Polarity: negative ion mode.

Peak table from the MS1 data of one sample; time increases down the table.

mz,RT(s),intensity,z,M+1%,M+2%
611.105,341,6.1e0,-,-,-
117.931,342,1.5e1,-,-,-
134.894,342,1.0e1,-,-,-
822.321,342,9.5e0,-,-,-
118.993,342,8.1e0,-,-,-
838.313,342,8.1e0,-,-,-
206.977,343,1.9e1,-,-,-
103.925,343,1.3e1,-,-,-
577.158,344,3.4e1,1,24,-
707.125,344,1.4e1,-,-,-
492.096,344,1.3e1,-,-,-
123.904,344,7.1e0,-,-,-
737.101,345,3.1e1,-,-,-
613.158,345,1.8e1,-,-,-
590.144,345,9.1e0,-,-,-
693.101,346,1.8e1,-,-,-
679.144,346,1.2e1,-,-,-
128.928,346,7.1e0,-,-,-
145.923,346,7.1e0,-,-,-
743.082,346,6.1e0,-,-,-
678.112,347,1.2e1,-,-,-
178.979,347,1.2e1,-,-,-
183.011,347,1.1e1,-,-,-
173.878,347,8.1e0,-,-,-
112.983,347,7.6e0,-,-,-
679.110,348,9.1e0,-,-,-
146.941,348,1.5e1,-,-,-
757.250,348,1.2e1,-,-,-
1089.431,348,6.1e0,-,-,-
118.993,349,9.1e0,-,-,-
767.353,349,6.6e0,-,-,-
162.987,350,1.2e1,-,-,-
190.925,350,9.1e0,-,-,-
206.972,350,1.9e1,-,-,-
115.918,350,1.9e1,-,-,-
801.254,350,9.5e0,-,-,-
854.294,350,4.1e0,-,-,-
161.046,351,7.6e0,-,-,-
555.098,351,6.1e0,-,-,-
172.868,351,4.1e0,-,-,-
100.933,351,1.1e1,-,-,-
134.894,351,9.1e0,-,-,-
855.325,351,7.1e0,-,-,-
819.324,351,6.1e0,-,-,-
997.336,351,5.1e0,-,-,-
821.305,352,1.5e1,-,-,-
127.877,352,5.1e0,-,-,-
659.114,352,3.0e0,-,-,-
102.950,352,2.5e1,-,-,-
757.230,352,2.1e1,-,-,-
179.100,352,7.9e0,-,-,-
218.862,352,6.1e0,-,-,-
567.183,352,6.1e0,-,-,-
546.107,353,9.1e0,-,-,-
968.303,353,6.8e0,-,-,-
730.059,353,7.1e0,-,-,-
178.981,355,9.8e0,-,-,-
522.338,355,1.0e1,-,-,-
133.010,355,7.5e0,-,-,-
885.312,355,5.1e0,-,-,-
679.150,355,4.4e0,-,-,-
981.363,356,1.2e1,-,-,-
218.883,356,4.1e0,-,-,-
854.364,356,8.7e0,-,-,-
117.933,357,9.9e0,-,-,-
206.972,358,1.7e1,-,-,-
961.293,358,1.2e1,-,-,-
162.977,358,1.3e1,-,-,-
563.047,359,1.1e1,-,-,-
518.087,359,1.4e1,-,-,-
691.076,359,9.1e0,-,-,-
101.938,359,8.0e0,-,-,-
521.329,360,3.0e1,-,-,-
548.023,360,1.4e1,-,-,-
544.087,360,1.3e1,-,-,-
577.026,360,3.1e1,-,-,-
125.873,360,9.1e0,-,-,-
529.015,361,2.8e1,-,-,-
629.258,361,2.0e1,-,-,-
475.805,361,1.7e1,-,-,-
532.022,361,1.6e1,-,-,-
765.383,361,1.6e1,-,-,-
643.024,361,9.3e0,-,-,-
541.049,361,1.0e1,-,-,-
428.107,362,2.7e1,-,-,-
354.106,362,2.3e1,-,-,-
573.040,362,1.4e1,-,-,-
173.869,362,1.4e1,-,-,-
178.987,362,9.1e0,-,-,-
625.012,362,6.1e0,-,-,-
520.329,362,5.1e0,-,-,-
519.314,362,1.9e1,-,-,-
545.018,362,1.3e1,-,-,-
593.034,362,1.3e1,-,-,-
560.047,362,7.1e0,-,-,-
101.942,362,6.1e0,-,-,-
586.038,363,3.5e1,-,-,-
691.968,363,1.2e1,-,-,-
945.304,363,5.1e0,-,-,-
496.090,364,2.0e1,-,-,-
